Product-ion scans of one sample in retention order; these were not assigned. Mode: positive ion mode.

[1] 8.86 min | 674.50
Very strong [> 60 %]: [652.4128]
Strong [25–60 %]: [120.0808, 133.0863, 253.1199, 635.3878, 653.4166, 657.3701, 663.2718, 663.7719, 669.3106]
Medium [5–25 %]: [177.1124, 610.7501, 611.2512, 664.2720]

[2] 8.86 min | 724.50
Very strong [> 60 %]: [717.3663]
Strong [25–60 %]: [718.3727]
Medium [5–25 %]: [701.3951, 702.4001, 713.3369, 719.3793, 720.3824]
Weak [≤ 5 %]: [703.3967, 714.3410, 715.3427, 721.3875]

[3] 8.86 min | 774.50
Very strong [> 60 %]: [757.3649]
Strong [25–60 %]: [758.3699, 763.4332]
Medium [5–25 %]: [663.2734, 663.7733, 752.4694, 759.3708, 760.3694, 764.4388, 765.4525, 766.4777, 769.9762, 770.2254, 770.4792]

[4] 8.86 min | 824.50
Very strong [> 60 %]: [801.3873]
Strong [25–60 %]: [802.3898]
Medium [5–25 %]: [803.3905, 804.3987, 818.9157, 819.1630, 819.4187]
Weak [≤ 5 %]: [264.9333, 798.4944, 808.4903, 808.8339, 819.6731, 819.9207, 821.5029]

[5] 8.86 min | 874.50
Very strong [> 60 %]: [868.4500]
Strong [25–60 %]: [264.9304, 819.1671, 819.4139, 850.5298, 851.0215, 853.0238, 861.5130, 863.5220, 868.1125, 868.7709, 869.5059, 872.5283, 872.8735]

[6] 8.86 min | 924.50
Very strong [> 60 %]: [264.9341, 904.4771, 908.8153, 909.1433, 909.4849, 915.2288, 915.5624]
Strong [25–60 %]: [900.5600, 909.8934, 910.2356, 913.5499, 914.5560, 914.8967, 919.5607]

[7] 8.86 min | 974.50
Very strong [> 60 %]: [971.3761]
Strong [25–60 %]: [972.3763]
Medium [5–25 %]: [789.2711, 806.2974, 951.4989, 952.5850, 964.4503, 965.4499]
Weak [≤ 5 %]: [264.9348, 602.2081, 951.9240, 952.2576, 953.5701, 961.6079]

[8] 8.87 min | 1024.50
Very strong [> 60 %]: [1009.3297, 1014.5117, 1015.0087]
Strong [25–60 %]: [264.9350, 1010.3278, 1011.3434, 1015.5008, 1016.3836, 1018.6039, 1019.6050]
Medium [5–25 %]: [1005.6259, 1015.3844, 1016.0200, 1020.6168]

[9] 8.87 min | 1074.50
Very strong [> 60 %]: [1053.5115, 1063.2703, 1063.5220, 1063.7743, 1064.0240]
Strong [25–60 %]: [1053.0145, 1053.2644, 1053.7643, 1063.0134, 1064.2780]
Medium [5–25 %]: [1054.0188, 1064.5232, 1066.9509, 1071.4382]

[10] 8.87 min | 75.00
Very strong [> 60 %]: [59.0504]
Medium [5–25 %]: [53.0030, 55.0535, 58.0317, 60.0507, 60.0796, 61.0403, 67.0525, 69.0463]
Weak [≤ 5 %]: [51.0240, 53.0391, 65.0395, 68.0577, 70.0681]

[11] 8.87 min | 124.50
Very strong [> 60 %]: [58.0660, 118.0864]
Strong [25–60 %]: [59.0498, 65.0395]
Medium [5–25 %]: [55.0546, 59.0736, 70.0649, 72.0810, 73.0665, 77.0390, 91.0549, 109.0118, 119.0932, 121.0302]

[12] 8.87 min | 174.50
Very strong [> 60 %]: [135.0439, 149.0225, 162.1127]
Strong [25–60 %]: [70.0656, 93.0672, 120.0787, 135.1023, 163.0374]
Medium [5–25 %]: [55.0554, 73.0653, 84.0817, 84.9603, 143.1187, 157.0973]

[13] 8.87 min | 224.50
Very strong [> 60 %]: [149.0225, 179.0700, 193.0858, 205.1588]
Strong [25–60 %]: [120.0813, 165.0553, 219.1764, 220.1823]
Medium [5–25 %]: [91.0561, 147.0837, 159.0661, 177.0548, 203.0522, 221.0814]

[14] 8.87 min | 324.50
Very strong [> 60 %]: [89.0605, 133.0872, 318.1990]
Strong [25–60 %]: [177.1138, 221.1424, 301.1327, 318.6999]
Medium [5–25 %]: [120.0818, 155.1015, 199.1290, 248.9605, 264.9354, 303.1217, 319.2010]

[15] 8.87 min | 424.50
Very strong [> 60 %]: [89.0588, 133.0850, 206.0483, 223.0747, 232.9848, 413.2388, 415.2566, 421.2404]
Strong [25–60 %]: [211.0024, 221.0867, 226.9742, 295.1060, 407.1828, 409.1853]

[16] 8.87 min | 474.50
Very strong [> 60 %]: [133.0869, 248.9615, 264.9344, 341.0208, 429.0940, 445.1200]
Strong [25–60 %]: [89.0600, 177.1130, 221.0864, 369.1230, 446.1297, 453.2139, 457.2654, 459.2775]

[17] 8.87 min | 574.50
Very strong [> 60 %]: [564.3600]
Strong [25–60 %]: [547.3268, 569.3131]
Medium [5–25 %]: [133.0861, 177.1122, 543.2987, 560.3292, 561.3644, 562.3411, 565.2687, 565.3665, 567.2765, 570.3312, 572.3659]

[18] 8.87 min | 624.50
Very strong [> 60 %]: [608.3881]
Strong [25–60 %]: [591.3576, 604.3644, 609.3895, 610.1867, 613.3442, 617.4636, 619.4935]
Medium [5–25 %]: [133.0867, 355.0729, 587.3275, 609.3255, 611.1837, 612.1849]

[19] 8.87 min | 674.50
Very strong [> 60 %]: [120.0818, 253.1198, 652.4139, 663.2692, 663.7713]
Strong [25–60 %]: [133.0874, 177.1127, 610.7478, 611.2476, 635.3882, 653.4152, 657.3670, 664.2749, 669.3142]

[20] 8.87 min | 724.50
Very strong [> 60 %]: [717.3698]
Strong [25–60 %]: [718.3749]
Medium [5–25 %]: [701.3976, 702.4046, 713.3403, 719.3776, 720.3890]
Weak [≤ 5 %]: [703.4036, 714.3445, 715.3497, 721.3818]

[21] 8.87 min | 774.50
Very strong [> 60 %]: [757.3633]
Strong [25–60 %]: [758.3668, 761.3988, 763.4344]
Medium [5–25 %]: [663.2703, 663.7712, 759.3632, 762.4006, 764.2833, 764.4395, 765.4574, 766.4788, 769.9808, 770.4760]

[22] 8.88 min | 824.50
Very strong [> 60 %]: [801.3885]
Strong [25–60 %]: [802.3919]
Medium [5–25 %]: [803.3902, 819.1682, 819.4214, 821.5037]
Weak [≤ 5 %]: [264.9335, 798.2423, 798.4945, 804.3890, 807.4874, 808.4962, 818.9165, 820.1725]

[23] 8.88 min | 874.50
Very strong [> 60 %]: [857.3289, 868.4770]
Strong [25–60 %]: [850.5260, 851.0237, 851.5113, 852.7895, 853.5140, 858.3347, 858.5169, 862.5279, 863.5222, 868.7707, 872.8699, 874.4993]

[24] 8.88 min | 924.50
Very strong [> 60 %]: [264.9367, 904.4734, 905.5519, 908.8119, 909.1346, 909.4858, 909.8970, 910.5527, 915.2305, 915.5603, 920.2272]
Strong [25–60 %]: [913.5578, 914.5620, 919.8911]

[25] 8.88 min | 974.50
Very strong [> 60 %]: [971.3790]
Strong [25–60 %]: [972.3823]
Medium [5–25 %]: [806.3035, 951.4794, 952.2610, 952.5855, 957.5607, 964.4467]
Weak [≤ 5 %]: [264.9348, 602.2125, 789.2720, 951.9210, 961.5867, 965.4597]

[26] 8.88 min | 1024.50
Very strong [> 60 %]: [1009.3312, 1014.5062, 1015.0074, 1015.5031, 1018.6120]
Strong [25–60 %]: [264.9355, 1001.6020, 1006.0057, 1010.3377, 1016.0181, 1019.6055]
Medium [5–25 %]: [989.2763, 989.9977, 1011.3065]

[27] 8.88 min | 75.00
Very strong [> 60 %]: [59.0507]
Medium [5–25 %]: [51.0220, 53.0020, 53.0386, 55.0544, 60.0508, 60.0819, 61.0382, 65.0407, 69.0469]
Weak [≤ 5 %]: [58.0263, 58.0624, 72.0788]

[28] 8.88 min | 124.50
Very strong [> 60 %]: [58.0648, 118.0868]
Medium [5–25 %]: [55.0549, 59.0486, 59.0729, 65.0386, 70.0653, 72.0793, 73.0639, 77.0385, 84.0445, 84.0795, 91.0524, 121.0287]

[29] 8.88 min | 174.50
Very strong [> 60 %]: [149.0250, 162.1159]
Strong [25–60 %]: [59.0502, 70.0664, 73.0659, 91.0550, 120.0815, 130.0716, 135.0454, 149.1183, 159.0842, 160.1005, 163.0421, 171.1485]

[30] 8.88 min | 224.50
Very strong [> 60 %]: [149.0230, 179.0705, 193.0854]
Strong [25–60 %]: [165.0556, 205.1590]
Medium [5–25 %]: [91.0550, 120.0809, 159.0686, 177.0569, 194.0912, 217.1063, 219.1741, 220.1838, 221.0806]

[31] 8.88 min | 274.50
Very strong [> 60 %]: [149.0233]
Medium [5–25 %]: [133.0856, 150.0268, 193.0868, 205.0864, 239.0919, 272.1824]
Weak [≤ 5 %]: [57.0701, 85.0280, 121.0267, 179.0718, 201.0485, 232.9846, 258.1089]

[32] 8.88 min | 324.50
Very strong [> 60 %]: [89.0584, 133.0849]
Strong [25–60 %]: [177.1115, 264.9338, 301.1331, 317.1161, 318.1943, 318.6977]
Medium [5–25 %]: [120.0799, 248.9636, 283.1115, 303.1069, 307.1385, 313.1576]

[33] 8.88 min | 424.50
Very strong [> 60 %]: [89.0598, 133.0853, 206.0449, 223.0746, 232.9875, 415.2518, 421.2432]
Strong [25–60 %]: [177.1153, 226.9810, 399.2546, 401.2011, 404.2354, 407.2078, 409.1879]

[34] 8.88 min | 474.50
Very strong [> 60 %]: [133.0875, 248.9593, 264.9370, 341.0198, 429.0943, 445.1231]
Strong [25–60 %]: [89.0601, 147.0669, 221.0860, 295.1093, 369.1240, 443.2890, 459.2882, 460.2920]

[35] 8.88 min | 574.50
Very strong [> 60 %]: [564.3603]
Strong [25–60 %]: [133.0865, 177.1107, 547.3300, 553.8332, 562.3508, 569.3148]
Medium [5–25 %]: [551.2974, 560.3349, 561.3602, 563.4243, 565.3660, 567.0306, 567.2852]

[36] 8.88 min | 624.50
Very strong [> 60 %]: [608.3881]
Strong [25–60 %]: [355.0723, 591.3576, 604.3614, 609.3841, 610.1812, 611.1793, 613.3266, 619.4888]
Medium [5–25 %]: [133.0868, 177.1097, 612.1868, 617.4766, 620.5038]

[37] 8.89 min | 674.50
Very strong [> 60 %]: [120.0820, 253.1200, 652.4149, 663.2726, 663.7733]
Strong [25–60 %]: [133.0874, 610.7512, 611.2488, 635.3890, 653.4183, 657.3702, 664.2755]
Medium [5–25 %]: [177.1138, 669.3165]

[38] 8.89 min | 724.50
Very strong [> 60 %]: [717.3645]
Strong [25–60 %]: [718.3701]
Medium [5–25 %]: [701.3940, 702.4011, 713.3365, 719.3723, 720.3848]
Weak [≤ 5 %]: [133.0855, 703.3988, 714.3389, 715.3400]

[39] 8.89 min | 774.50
Very strong [> 60 %]: [761.3936]
Strong [25–60 %]: [757.3635, 762.3987, 763.4146]
Medium [5–25 %]: [663.2716, 663.7710, 674.2593, 682.2500, 752.4625, 758.3678, 759.3698, 764.4221]
Weak [≤ 5 %]: [764.2934, 765.4560]

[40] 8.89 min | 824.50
Very strong [> 60 %]: [801.3940]
Strong [25–60 %]: [802.4007]
Medium [5–25 %]: [264.9347, 803.3941, 804.3977, 819.1738, 819.4200, 821.5161, 824.4922]
Weak [≤ 5 %]: [803.4924, 808.5015, 808.8447, 818.9270, 819.6777]

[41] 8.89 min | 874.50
Very strong [> 60 %]: [857.3347]
Strong [25–60 %]: [858.3347, 868.4755]
Medium [5–25 %]: [675.2343, 692.2530, 693.2489, 850.5317, 851.0265, 853.5222, 859.3359, 863.5335, 868.1066, 868.7829, 872.5316]

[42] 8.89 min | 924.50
Very strong [> 60 %]: [264.9358, 904.5055, 908.8057, 909.1448, 914.8928, 915.2291, 915.5594]
Strong [25–60 %]: [905.5720, 906.0630, 909.4756, 909.8946, 910.8908, 913.5612, 920.5654]

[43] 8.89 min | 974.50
Very strong [> 60 %]: [971.3749]
Strong [25–60 %]: [972.3788]
Medium [5–25 %]: [806.2892, 964.4442, 965.4473]
Weak [≤ 5 %]: [264.9317, 789.2648, 951.9172, 952.5864, 952.9167, 955.3765, 957.5664, 959.9157, 961.5925]

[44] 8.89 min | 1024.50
Very strong [> 60 %]: [1009.3280, 1010.3196, 1014.5089, 1015.0060, 1015.5078, 1018.6022]
Strong [25–60 %]: [264.9347, 989.9891, 1011.3385, 1015.4031, 1019.5953]
Medium [5–25 %]: [989.7616, 1020.6159, 1021.6163]

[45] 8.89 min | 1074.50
Very strong [> 60 %]: [1053.5166, 1063.2712, 1063.5250, 1063.7745]
Strong [25–60 %]: [1053.0127, 1053.2666, 1053.7675, 1063.0167, 1064.0227, 1064.2737]
Medium [5–25 %]: [1062.6229, 1070.4607, 1071.4329, 1072.4526]

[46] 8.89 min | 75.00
Very strong [> 60 %]: [59.0506]
Medium [5–25 %]: [53.0015, 55.0525, 56.0534, 58.0291, 58.0662, 60.0472, 61.0376, 67.0539, 69.0455, 70.0659]
Weak [≤ 5 %]: [52.8426, 53.0397, 65.0415]

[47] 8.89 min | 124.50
Very strong [> 60 %]: [58.0649, 118.0850]
Strong [25–60 %]: [59.0487]
Medium [5–25 %]: [59.0721, 65.0371, 70.0645, 72.0802, 73.0642, 77.0389, 84.0430, 84.0804, 91.0557, 108.0808, 121.0323]

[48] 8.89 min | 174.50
Very strong [> 60 %]: [149.0249, 162.1140]
Strong [25–60 %]: [115.0535, 130.0864, 135.0448, 158.0986, 159.0728, 163.0407, 170.0989]
Medium [5–25 %]: [121.0331, 135.1055, 157.0979, 161.1017, 171.1521]

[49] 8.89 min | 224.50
Very strong [> 60 %]: [179.0701, 193.0865]
Strong [25–60 %]: [149.0242, 165.0546, 205.1598]
Medium [5–25 %]: [120.0815, 159.0656, 180.0746, 193.0193, 194.0935, 217.1100, 219.1758, 220.1834, 221.0811]

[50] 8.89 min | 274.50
Very strong [> 60 %]: [149.0230]
Medium [5–25 %]: [150.0248, 179.0691, 193.0841, 205.0863, 239.0913, 272.1822]
Weak [≤ 5 %]: [85.0270, 121.0268, 232.9834, 240.0986, 245.1228, 261.0753, 270.2741]

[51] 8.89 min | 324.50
Very strong [> 60 %]: [89.0583, 133.0863, 177.1102, 318.1970]
Strong [25–60 %]: [120.0804, 248.9588, 264.9378, 301.1396, 303.1226, 313.1618, 317.1221]
Medium [5–25 %]: [155.1004, 241.0974, 283.1084]

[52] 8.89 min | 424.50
Very strong [> 60 %]: [133.0863, 206.0492, 223.0742]
Strong [25–60 %]: [89.0590, 207.0341, 211.0031, 221.0878, 221.1318, 226.9780, 232.9860, 295.1006, 399.2585, 415.2560, 421.2433]

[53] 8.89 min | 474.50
Very strong [> 60 %]: [133.0847, 264.9319, 341.0178, 443.2836, 445.1183, 459.2716]
Strong [25–60 %]: [89.0585, 177.1112, 221.0842, 248.9570, 429.0872, 446.1232, 452.1515, 453.2112]

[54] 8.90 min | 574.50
Very strong [> 60 %]: [564.3568]
Strong [25–60 %]: [133.0851, 547.3303, 553.8325, 560.3154, 562.3406, 565.3636, 569.3131]
Medium [5–25 %]: [177.1127, 264.9321, 545.3184, 553.2285, 570.3577, 572.3657]

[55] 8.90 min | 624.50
Very strong [> 60 %]: [608.3889]
Strong [25–60 %]: [133.0881, 355.0711, 591.3557, 604.3669, 609.3865, 610.1846, 611.1865, 613.3468, 617.4722, 619.4909]
Medium [5–25 %]: [612.1832, 614.3565, 620.5047]

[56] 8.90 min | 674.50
Very strong [> 60 %]: [120.0816, 253.1206, 652.4164, 663.2714, 663.7724]
Strong [25–60 %]: [133.0874, 610.7491, 611.2501, 635.3888, 653.4192, 657.3706, 664.2764, 669.3116]
Medium [5–25 %]: [497.2010]

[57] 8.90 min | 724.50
Very strong [> 60 %]: [717.3660]
Strong [25–60 %]: [718.3712]
Medium [5–25 %]: [701.3937, 702.3959, 713.3361, 719.3797, 720.3856]
Weak [≤ 5 %]: [133.0858, 177.1124, 701.2278, 703.4085, 714.3327, 715.3325, 721.3797]

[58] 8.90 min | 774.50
Very strong [> 60 %]: [761.3914]
Strong [25–60 %]: [762.3974, 763.4042]
Medium [5–25 %]: [757.3633, 758.3688, 764.4120]
Weak [≤ 5 %]: [759.3627, 764.2779, 769.9758]

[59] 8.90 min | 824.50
Very strong [> 60 %]: [801.3928]
Strong [25–60 %]: [802.3966]
Medium [5–25 %]: [264.9361, 803.3976, 804.4035, 819.1763, 819.4214, 824.4894]
Weak [≤ 5 %]: [807.2286, 807.4841, 808.4849, 812.4984, 816.4884, 821.5078]

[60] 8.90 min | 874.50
Very strong [> 60 %]: [857.3343]
Strong [25–60 %]: [858.3393]
Medium [5–25 %]: [674.2499, 675.2268, 692.2501, 693.2512, 851.4750, 853.5269, 853.7839, 859.3345, 863.5291, 868.5206, 869.5143, 872.5378]

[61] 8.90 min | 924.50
Very strong [> 60 %]: [264.9366, 908.8071, 909.1368, 910.2436, 915.5541]
Strong [25–60 %]: [900.8859, 904.4707, 905.4681, 905.5564, 909.4758, 909.8940, 910.5615, 916.5409, 919.5670]

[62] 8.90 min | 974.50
Very strong [> 60 %]: [971.3737, 972.3747]
Medium [5–25 %]: [789.2664, 806.3011, 952.2481, 952.5837, 964.4413, 965.4457]
Weak [≤ 5 %]: [264.9328, 951.9120, 954.3465, 960.5639, 961.5949, 966.5831]

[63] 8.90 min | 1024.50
Very strong [> 60 %]: [1009.3233, 1014.5120, 1015.0046, 1018.6037]
Strong [25–60 %]: [264.9365, 989.2685, 989.9889, 1001.5950, 1010.3238, 1015.3818, 1015.5078, 1016.0172, 1016.4125, 1019.6137]

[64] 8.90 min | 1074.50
Very strong [> 60 %]: [1053.0135, 1053.2655, 1053.5160, 1063.2688, 1063.5229, 1063.7700, 1064.0253]
Strong [25–60 %]: [1052.7549, 1053.7649, 1062.6207, 1063.0197, 1064.2690, 1071.4293, 1074.5138]

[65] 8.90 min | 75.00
Very strong [> 60 %]: [59.0509]
Strong [25–60 %]: [69.0465]
Medium [5–25 %]: [51.0245, 53.0010, 53.0400, 55.0555, 56.0510, 60.0537, 60.0800, 61.0406, 66.0433, 70.0652, 72.0430, 72.0805]

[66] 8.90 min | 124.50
Very strong [> 60 %]: [58.0664, 118.0869]
Strong [25–60 %]: [59.0502]
Medium [5–25 %]: [59.0724, 65.0392, 70.0648, 72.0816, 73.0651, 81.0710, 84.0455, 84.0820, 93.0535, 109.0736, 121.0344]

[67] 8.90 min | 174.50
Very strong [> 60 %]: [135.0441, 149.0239, 162.1118]
Strong [25–60 %]: [59.0491, 73.0654, 84.0807, 91.0550, 93.0677, 115.0524, 123.1155, 130.0650, 135.1019, 145.0632, 157.0950]

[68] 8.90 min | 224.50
Very strong [> 60 %]: [179.0694, 193.0853]
Strong [25–60 %]: [149.0229, 165.0537, 205.1589]
Medium [5–25 %]: [93.0686, 111.1148, 120.0785, 147.0797, 159.0645, 180.0743, 219.1744, 220.1794, 221.0802]

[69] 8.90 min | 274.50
Very strong [> 60 %]: [149.0221]
Medium [5–25 %]: [133.0844, 150.0258, 179.0698, 193.0862, 205.0845, 239.0892, 272.1853]
Weak [≤ 5 %]: [57.0688, 85.0267, 121.0276, 201.0477, 240.0942, 258.1086]

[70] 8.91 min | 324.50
Very strong [> 60 %]: [89.0605, 133.0865]
Strong [25–60 %]: [120.0821, 177.1121, 301.1241, 317.1129, 318.1961]
Medium [5–25 %]: [221.1403, 232.9884, 248.9597, 283.1080, 305.1382, 316.1868, 321.1251]

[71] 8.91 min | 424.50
Very strong [> 60 %]: [89.0596, 133.0858, 221.1299, 421.2418]
Strong [25–60 %]: [206.0481, 223.0767, 232.9866, 249.1234, 264.9368, 295.1028, 409.1895, 413.2476, 414.2071, 415.2564]

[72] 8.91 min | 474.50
Very strong [> 60 %]: [133.0867, 264.9366, 341.0189, 443.2856, 445.1257, 459.2841]
Strong [25–60 %]: [89.0606, 147.0658, 248.9606, 342.0198, 429.0886, 452.1603, 453.1991, 460.3033]

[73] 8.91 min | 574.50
Very strong [> 60 %]: [564.3619]
Strong [25–60 %]: [133.0841, 542.2894, 547.3312, 553.8362, 554.3331, 560.3366, 562.3472, 565.3477, 567.2794, 569.3171]
Medium [5–25 %]: [89.0585, 177.1095, 264.9317]

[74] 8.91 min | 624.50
Very strong [> 60 %]: [608.3862, 610.1794]
Strong [25–60 %]: [133.0842, 355.0678, 591.3593, 604.3546, 609.3776, 611.1807, 613.3354, 617.4644, 619.4826]
Medium [5–25 %]: [587.3243, 607.4185, 612.1713]

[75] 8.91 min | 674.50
Very strong [> 60 %]: [120.0803, 253.1183, 652.4109, 663.2709, 663.7722]
Strong [25–60 %]: [133.0858, 177.1116, 610.7476, 611.2493, 635.3849, 653.4182, 657.3660, 664.2720, 669.3043]

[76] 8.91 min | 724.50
Very strong [> 60 %]: [717.3658]
Strong [25–60 %]: [718.3719]
Medium [5–25 %]: [133.0863, 177.1130, 701.3956, 702.3969, 713.3387, 719.3762, 720.3835]
Weak [≤ 5 %]: [89.0608, 703.4046, 714.3384, 721.3885]

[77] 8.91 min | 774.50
Very strong [> 60 %]: [761.3939]
Strong [25–60 %]: [762.3996, 763.4028]
Medium [5–25 %]: [757.3658, 758.3728, 764.4109]
Weak [≤ 5 %]: [759.3649, 765.4315]

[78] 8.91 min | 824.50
Very strong [> 60 %]: [801.3923]
Strong [25–60 %]: [802.3950]
Medium [5–25 %]: [264.9342, 803.3975, 804.3907, 807.4891, 808.4863, 819.1699, 819.4204, 821.5030, 824.4908]
Weak [≤ 5 %]: [804.4972, 820.4648, 821.2528]

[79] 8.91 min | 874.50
Very strong [> 60 %]: [857.3339]
Strong [25–60 %]: [858.3369]
Medium [5–25 %]: [675.2325, 692.2476, 693.2456, 853.2802, 853.5283, 853.7917, 857.0494, 859.3330, 863.5313, 868.4872, 869.5146, 872.5406]

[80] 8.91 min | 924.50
Very strong [> 60 %]: [264.9333, 906.5516, 908.8092, 909.1388, 909.4694, 909.5564, 909.8825, 915.5677]
Strong [25–60 %]: [717.3633, 900.5587, 904.4690, 909.8157, 914.8963, 915.2303]

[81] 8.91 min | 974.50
Very strong [> 60 %]: [971.3787, 972.3760]
Medium [5–25 %]: [264.9350, 806.2975, 951.4935, 952.2542, 952.5963, 964.4537, 965.4536]
Weak [≤ 5 %]: [789.2775, 952.9056, 957.5652, 959.5758, 960.5624]

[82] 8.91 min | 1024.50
Very strong [> 60 %]: [1009.3320, 1010.3256, 1014.5001, 1015.0023]
Strong [25–60 %]: [264.9355, 989.2708, 989.9678, 1011.3427, 1015.3962, 1015.4925, 1016.4022, 1018.6133, 1019.6154]
Medium [5–25 %]: [1016.0239]

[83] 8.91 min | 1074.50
Very strong [> 60 %]: [1063.2804, 1063.5277, 1063.7809, 1064.0256]
Strong [25–60 %]: [1053.0183, 1053.2719, 1053.5151, 1053.7750, 1062.6156, 1063.0221, 1064.2737, 1067.5721]
Medium [5–25 %]: [1054.0253, 1064.5289]

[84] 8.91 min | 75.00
Very strong [> 60 %]: [59.0510]
Medium [5–25 %]: [53.0022, 53.0406, 60.0439, 61.0402, 69.0439, 70.0656]
Weak [≤ 5 %]: [51.0237, 55.0088, 56.0495, 58.0297, 58.8664, 60.0816, 72.0835]

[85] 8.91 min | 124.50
Very strong [> 60 %]: [58.0658, 118.0871]
Strong [25–60 %]: [59.0497]
Medium [5–25 %]: [59.0739, 65.0386, 70.0661, 72.0814, 73.0645, 84.0467, 84.0822, 91.0568, 114.0666, 120.0837, 121.0325]

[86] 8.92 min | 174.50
Very strong [> 60 %]: [149.0227, 162.1120, 163.0379]
Strong [25–60 %]: [70.0641, 84.9594, 107.0471, 115.0511, 119.0806, 135.0433, 135.1005, 143.0700, 150.0298, 159.0671, 170.0945]

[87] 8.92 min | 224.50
Very strong [> 60 %]: [179.0701, 193.0864]
Strong [25–60 %]: [149.0233, 165.0553, 205.1576]
Medium [5–25 %]: [91.0520, 93.0689, 105.0684, 120.0811, 129.0692, 159.0655, 194.0881, 220.1803, 221.0796]

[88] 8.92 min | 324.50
Very strong [> 60 %]: [89.0593, 133.0867]
Strong [25–60 %]: [59.0602, 120.0818, 177.1143, 248.9612, 264.9354, 301.1280, 303.1239, 305.1570, 318.1978]
Medium [5–25 %]: [266.9354, 309.1352, 318.6981]

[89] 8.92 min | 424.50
Very strong [> 60 %]: [133.0853, 221.1295]
Strong [25–60 %]: [89.0598, 177.1111, 207.0385, 211.0035, 249.1255, 295.1084, 399.2595, 404.2350, 413.2487, 415.2068, 415.2538, 421.2403]

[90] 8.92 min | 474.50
Very strong [> 60 %]: [133.0855, 264.9301, 341.0149, 443.2833, 445.1170, 452.1544, 459.2709]
Strong [25–60 %]: [89.0578, 166.0850, 248.9584, 369.1171, 429.0876, 453.2121, 465.2590]

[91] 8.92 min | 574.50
Very strong [> 60 %]: [564.3579]
Strong [25–60 %]: [133.0865, 547.3335, 553.8262, 554.3362, 560.3242, 562.3406, 565.3596, 569.3038]
Medium [5–25 %]: [89.0592, 543.3104, 553.2250, 561.3560, 563.3560]

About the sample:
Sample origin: Homo sapiens
Acquired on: TripleTOF 5600+
This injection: material: serum; clinical group: NASH without carcinoma; method: SWATH positive mode
Study: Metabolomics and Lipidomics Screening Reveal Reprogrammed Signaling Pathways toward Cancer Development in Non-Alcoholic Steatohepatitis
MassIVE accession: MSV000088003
